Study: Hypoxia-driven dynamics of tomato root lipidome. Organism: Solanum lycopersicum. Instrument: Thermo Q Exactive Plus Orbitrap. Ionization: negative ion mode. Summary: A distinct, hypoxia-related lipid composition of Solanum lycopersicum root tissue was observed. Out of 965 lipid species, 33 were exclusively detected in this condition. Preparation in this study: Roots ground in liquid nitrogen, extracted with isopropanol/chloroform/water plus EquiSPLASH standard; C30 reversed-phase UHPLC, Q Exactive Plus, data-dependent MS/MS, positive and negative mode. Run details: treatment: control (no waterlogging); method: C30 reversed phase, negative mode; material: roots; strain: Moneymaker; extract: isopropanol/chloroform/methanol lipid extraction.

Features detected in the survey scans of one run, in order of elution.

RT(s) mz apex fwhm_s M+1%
1365 330.857 8.6e4 24 -
1367 114.933 4.9e5 44 -
1367 136.890 2.8e5 26 -
1367 157.900 1.5e5 27 -
1367 102.931 1.4e5 27 -
1367 146.927 1.3e5 27 -
1367 160.990 1.0e5 29 -
1367 855.637 1.0e5 6 -
1367 158.981 9.6e4 24 -
1367 115.960 9.4e4 15 -
1367 115.915 9.3e4 13 -
1367 158.969 8.5e4 8 -
1367 256.906 8.3e4 10 -
1368 810.557 2.1e5 8 57
1368 700.602 1.6e5 8 50
1368 145.926 1.1e5 26 -
1368 135.894 1.1e5 26 -
1368 727.621 1.0e5 8 -
1368 822.616 7.9e4 10 -
1370 839.577 4.3e5 10 61
1370 664.622 3.7e5 8 45
1370 885.583 3.3e5 8 50
1371 916.710 8.3e5 15 56
1371 843.636 4.4e5 8 48
1371 708.616 1.4e5 10 49
1373 869.652 3.6e5 10 58
1376 682.634 2.5e5 10 40
1376 831.636 1.1e5 11 57
1376 926.686 9.3e4 11 64
1378 842.619 5.0e5 10 -
1378 796.629 3.5e5 11 58
1379 146.922 2.8e5 32 -
1381 156.980 7.4e5 40 -
1381 258.901 6.8e5 26 -
1381 133.922 5.9e5 32 12
1381 383.259 5.2e5 153 -
1381 200.858 3.5e5 26 -
1381 213.910 2.1e5 27 -
1381 259.901 1.9e5 6 -
1381 228.905 1.6e5 55 -
1381 342.855 1.5e5 50 -
1381 336.856 1.4e5 26 -
1381 176.912 1.4e5 27 -
1381 134.921 1.4e5 11 -
1381 643.179 1.3e5 10 -
1381 210.916 9.8e4 29 -
1381 112.998 9.1e4 11 -
1381 201.858 8.7e4 24 -
1381 115.915 8.7e4 10 -
1381 158.911 7.9e4 11 -
1383 781.581 2.6e5 7 54
1383 827.572 1.6e5 8 57
1383 697.535 1.2e5 10 -
1383 127.039 1.1e5 21 -
1383 115.924 8.8e4 39 -
1384 740.642 4.1e5 10 44
1384 800.618 2.9e5 10 46
1384 808.629 2.4e5 8 48
1384 113.023 2.3e5 10 -
1384 854.619 1.4e5 8 72
1386 165.040 1.3e5 10 -
1388 239.060 2.3e5 8 -
1388 313.079 1.8e5 8 16
1388 551.199 1.4e5 16 29
1388 957.661 1.1e5 10 59
1388 223.028 9.8e4 10 -
1389 248.960 1.5e5 16 -
1389 101.634 1.2e5 11 -
1391 708.615 6.1e5 10 45
1391 776.603 1.0e5 10 57
1392 231.931 2.9e5 433 -
1392 113.023 2.6e5 16 -
1394 990.755 1.5e5 13 67
1394 981.717 1.2e5 10 68
1394 696.615 8.4e4 8 54
1397 643.179 2.0e5 19 -
1397 843.636 1.5e5 10 60
1397 989.730 1.4e5 6 -
1399 146.922 2.5e5 11 -
1400 900.715 2.9e5 10 58
1400 112.980 1.8e5 34 -
1400 330.857 9.4e4 13 -
1402 895.667 4.2e5 11 60
1402 826.633 2.9e5 11 57
1402 184.889 1.6e5 21 -
1402 334.855 1.2e5 15 -
1402 128.927 9.4e4 19 -
1402 135.894 8.1e4 15 -
1402 201.858 8.0e4 15 -
1404 134.893 7.2e5 16 -
1404 222.878 5.7e5 52 -
1404 694.636 4.1e5 8 46
1404 224.880 2.4e5 52 -
1404 218.878 2.3e5 50 -
1404 136.890 2.2e5 16 -
1404 187.888 1.7e5 50 -
1404 336.856 1.6e5 15 -
1404 712.647 1.6e5 8 55
1404 188.887 1.5e5 52 -
1404 157.900 1.4e5 18 -
1404 261.914 1.3e5 23 -
1404 212.849 1.3e5 15 -
1404 189.888 1.1e5 16 -
1404 192.890 1.1e5 19 -
1404 158.982 1.0e5 11 -
1404 186.887 9.8e4 34 -
1404 158.981 8.7e4 40 -
1404 852.650 8.4e4 5 -
1405 258.901 6.6e5 16 -
1405 114.933 5.1e5 8 -
1405 340.236 4.7e5 311 -
1405 930.726 4.5e5 8 59
1405 220.877 4.1e5 21 -
1405 219.878 3.9e5 50 -
1405 216.879 3.6e5 19 -
1405 200.858 3.3e5 16 -
1405 160.917 3.3e5 18 -
1405 226.978 2.8e5 34 -
1405 415.224 2.5e5 224 26
1405 221.878 2.4e5 19 -
1405 190.888 2.2e5 50 -
1405 162.892 2.2e5 21 -
1405 597.189 1.6e5 31 -
1405 633.562 1.6e5 10 46
1405 259.901 1.6e5 15 -
1405 159.893 1.5e5 23 -
1405 156.894 1.5e5 21 -
1405 176.912 1.3e5 19 -
1405 333.856 1.1e5 15 -
1405 161.893 1.1e5 18 -
1405 583.467 1.0e5 10 41
1405 644.181 1.0e5 19 -
1405 210.916 9.7e4 19 -
1405 668.621 9.3e4 10 48
1405 115.879 8.8e4 6 -
1405 115.924 8.7e4 16 -
1405 303.899 8.4e4 16 -
1405 256.906 8.0e4 13 -
1407 911.655 1.6e5 8 58
1407 112.946 1.6e5 11 -
1407 869.652 1.6e5 10 74
1407 957.661 1.0e5 8 -
1409 937.671 1.5e5 7 33
1409 792.634 1.4e5 8 46
1417 146.922 2.9e5 30 -
1418 883.667 4.5e5 9 64
1418 898.700 2.0e5 8 51
1418 952.738 9.6e4 8 59
1423 975.563 1.1e5 11 74
1423 974.564 7.9e4 7 -
1425 116.920 5.2e5 6 -
1426 113.024 8.9e4 10 -
1429 666.605 7.7e5 10 43
1429 780.634 3.0e5 6 57
1429 995.733 1.0e5 10 70
1431 112.945 1.6e5 16 -
1431 977.731 1.3e5 6 -
1431 115.878 8.1e4 16 -
1433 159.978 4.9e5 24 -
1433 912.670 3.8e5 6 49
1433 160.973 3.7e5 26 -
1433 900.694 3.7e5 8 60
1433 131.914 2.4e5 24 -
1433 160.978 1.6e5 24 -
1433 929.705 1.3e5 10 -
1433 135.894 1.3e5 21 -
1433 112.998 9.2e4 26 -
1434 134.893 9.1e5 21 -
1434 156.980 6.9e5 24 6
1434 136.890 3.0e5 21 -
1434 978.754 3.0e5 10 65
1434 184.889 1.8e5 23 -
1434 112.980 1.7e5 19 -
1434 176.912 1.2e5 23 -
1434 209.849 1.0e5 21 -
1434 115.924 8.5e4 19 -
1436 792.634 6.4e5 8 46
1436 133.922 5.8e5 23 13
1436 838.624 4.8e5 8 66
1436 190.888 3.2e5 21 -
1436 147.920 2.2e5 238 -
1436 678.639 1.3e5 6 -
1436 845.609 9.0e4 8 39
1436 199.850 8.7e4 19 -
1436 148.938 8.6e4 311 -
1436 158.968 8.1e4 18 -
1437 186.887 1.3e5 19 -
1437 259.901 1.3e5 19 -
1437 158.892 9.4e4 8 -
1437 201.858 9.1e4 16 -
1437 210.848 8.8e4 21 -
1439 742.657 6.2e5 8 48
1439 220.877 5.9e5 19 -
1439 845.651 4.8e5 11 52
1439 325.059 4.3e5 24 17
1439 101.932 4.3e5 24 -
1439 142.928 4.1e5 23 -
1439 221.878 3.1e5 21 -
1439 113.023 2.7e5 21 -
1439 145.930 2.7e5 23 -
1439 940.701 2.3e5 10 69
1439 909.683 2.1e5 10 62
1439 159.893 1.8e5 21 -
1439 643.179 1.7e5 21 42
1439 330.857 1.1e5 19 -
1439 206.850 9.9e4 18 -
1439 335.856 9.5e4 18 -
1439 145.040 8.9e4 34 -
1439 416.228 8.7e4 23 -
1439 115.960 8.4e4 21 -
1441 113.925 7.1e5 21 -
1441 258.901 5.5e5 21 -
1441 114.933 5.3e5 21 -
1441 219.878 5.0e5 21 -
1441 224.880 3.5e5 21 -
1441 160.917 3.3e5 21 -
1441 200.858 3.2e5 21 -
1441 218.877 3.1e5 21 -
1441 118.926 2.9e5 23 -
1441 213.910 2.6e5 21 -
1441 228.905 2.1e5 23 -
1441 157.900 1.8e5 21 -
1441 160.892 1.8e5 23 -
1441 810.645 1.7e5 6 -
1441 336.856 1.6e5 19 20
1441 341.857 1.6e5 23 -
1441 210.916 1.5e5 19 -
1441 212.849 1.4e5 21 -
1441 128.927 1.4e5 21 -
1441 334.855 1.3e5 18 -
1441 102.931 1.2e5 21 -
1441 677.552 1.1e5 6 -
1441 161.893 1.0e5 21 -
1441 180.972 9.5e4 16 -
1441 160.990 8.6e4 21 -
1441 287.866 8.2e4 21 -
1441 214.909 8.2e4 19 -
1442 222.878 8.0e5 21 -
1442 226.978 4.7e5 18 -
1442 100.925 3.9e5 23 -
1442 189.920 3.1e5 24 -
1442 130.928 2.7e5 23 -
1442 187.888 2.1e5 21 -
1442 188.887 2.1e5 21 -
1442 342.855 1.6e5 21 -
1442 134.921 1.6e5 24 -
1442 156.894 1.6e5 21 -
1442 597.189 1.6e5 24 54
1442 333.856 1.3e5 18 -
1442 164.895 1.1e5 21 -
1442 127.039 1.0e5 88 -
1442 101.923 1.0e5 23 -
1442 727.610 9.5e4 7 -
1442 158.892 9.5e4 10 -
1442 288.865 8.9e4 21 -
1442 208.848 8.7e4 18 -
1442 115.915 8.4e4 18 -
1444 216.879 4.7e5 19 -
1444 415.224 3.4e5 24 -
1444 118.923 3.3e5 21 -
1444 248.960 3.2e5 13 -
1444 814.634 3.2e5 10 60
1444 882.661 3.0e5 8 -
1444 162.892 2.7e5 21 -
1444 118.935 1.6e5 21 -
1444 926.710 1.6e5 8 85
1444 983.732 1.5e5 8 -
1444 407.169 1.2e5 19 -
1444 980.777 1.1e5 7 71
1444 280.898 9.5e4 18 -
1444 196.878 8.9e4 19 -
1444 294.950 8.6e4 19 -
1444 271.016 8.6e4 15 -
1445 708.650 2.1e5 8 42
1445 551.199 1.4e5 23 35
1445 189.888 1.4e5 19 -
1445 290.866 1.2e5 23 -
1445 192.890 1.1e5 21 -
1445 284.867 9.1e4 21 -
1447 822.645 3.2e5 8 46
1447 868.635 1.9e5 8 62
1447 239.060 1.9e5 8 -
1447 966.753 1.9e5 6 56
1447 165.040 1.5e5 8 -
1447 313.079 1.4e5 8 -
1447 112.946 1.4e5 15 -
1449 112.980 1.8e5 29 -
1449 112.998 1.0e5 23 -
1450 710.631 3.9e5 9 42
1450 146.922 3.5e5 32 -
1450 912.715 1.4e5 9 54
1456 983.732 2.3e5 10 65
1458 196.921 1.1e5 141 -
1460 991.746 4.3e5 6 51
1462 794.650 1.9e5 7 -
1462 897.682 1.1e5 10 -
1463 216.879 6.2e5 23 -
1463 113.925 5.3e5 24 -
1463 258.901 4.7e5 21 -
1463 221.878 4.4e5 24 -
1463 133.922 4.3e5 24 -
1463 190.888 4.2e5 24 -
1463 160.973 3.0e5 26 -
1463 184.889 2.8e5 21 -
1463 189.920 2.5e5 26 -
1463 189.888 2.1e5 23 -
1463 159.893 2.1e5 23 -
1463 883.667 1.9e5 10 60
1463 192.890 1.7e5 21 -
1463 164.894 1.3e5 24 -
1463 158.892 1.2e5 23 -
1463 176.912 1.1e5 26 -
1463 259.901 9.7e4 21 -
1465 220.877 7.7e5 23 -
1465 911.683 7.5e5 8 62
1465 219.878 7.1e5 23 -
1465 156.980 5.2e5 26 -
1465 114.933 4.8e5 24 -
1465 224.880 4.7e5 23 -
1465 218.877 4.5e5 23 -
1465 926.710 4.5e5 8 63
1465 188.887 3.3e5 23 -
1465 162.892 3.0e5 24 -
1465 160.917 2.8e5 24 -
1465 187.888 2.8e5 23 -
1465 118.926 2.8e5 24 -
1465 200.858 2.4e5 21 -
1465 160.892 2.0e5 23 -
1465 131.914 1.9e5 24 -
1465 161.893 1.4e5 23 -
1465 134.921 1.4e5 24 -
1465 643.488 1.3e5 13 32
1465 643.179 1.3e5 10 47
1465 334.855 1.2e5 21 -
1465 196.878 1.2e5 21 -
1465 287.866 1.0e5 10 -
1465 335.856 9.5e4 21 -
1465 330.857 9.3e4 21 -
1465 128.927 8.2e4 23 -
1467 145.922 7.7e5 19 10
1467 916.702 7.2e5 8 52
1467 738.662 5.8e5 6 52
1467 597.483 4.0e5 15 45
1467 101.932 3.6e5 24 -
1467 142.928 3.6e5 24 -
1467 118.923 3.0e5 21 -
1467 226.978 2.8e5 23 -
1467 130.928 2.2e5 24 -
1467 213.910 2.0e5 21 -
1467 157.900 1.4e5 24 -
1467 248.960 1.3e5 8 -
1467 333.856 1.1e5 21 -
1467 407.169 1.1e5 21 -
1467 806.650 1.1e5 6 -
1467 210.916 1.0e5 23 -
1467 288.865 9.1e4 23 -
1467 102.931 9.0e4 23 -
1468 145.930 2.1e5 26 -
1468 156.894 1.9e5 24 -
1468 336.856 1.8e5 21 16
1468 186.887 1.8e5 23 -
1468 112.980 1.5e5 28 -
1468 118.935 1.2e5 24 -
1468 194.929 8.3e4 224 -
1468 118.931 7.9e4 24 -
1470 136.890 3.6e5 21 -
1470 720.456 3.2e5 8 84
1470 209.849 1.7e5 21 -
1470 180.859 9.2e4 18 -
1471 135.894 1.4e5 21 -
1471 664.623 1.2e5 10 -
1471 214.846 9.7e4 21 -
1473 212.849 2.7e5 21 -
1473 210.848 1.7e5 21 -
1473 206.850 1.6e5 21 -
1473 208.848 1.4e5 21 -
1473 214.851 1.2e5 21 -
1473 793.656 9.6e4 6 -
1473 828.649 9.6e4 8 -
1473 839.662 8.8e4 8 -
1475 211.850 9.4e4 21 -
1476 768.673 3.0e5 11 49
1476 415.224 2.7e5 26 26
1476 885.683 2.3e5 11 68
1476 112.980 1.7e5 18 -
1476 836.660 8.1e4 8 63
1478 692.620 8.3e5 6 43
1478 726.662 5.8e5 8 43
1478 926.686 3.4e5 6 65
1478 159.978 3.2e5 26 -
1478 597.189 2.1e5 8 32
1478 551.199 1.6e5 10 26
1478 290.866 1.3e5 23 -
1478 117.924 8.6e4 26 -
1480 997.748 8.3e5 7 59
1480 845.652 4.6e5 7 63
1480 680.620 2.7e5 7 -
1480 248.960 1.7e5 10 -
1480 897.684 1.5e5 7 61
1480 794.650 1.3e5 6 -
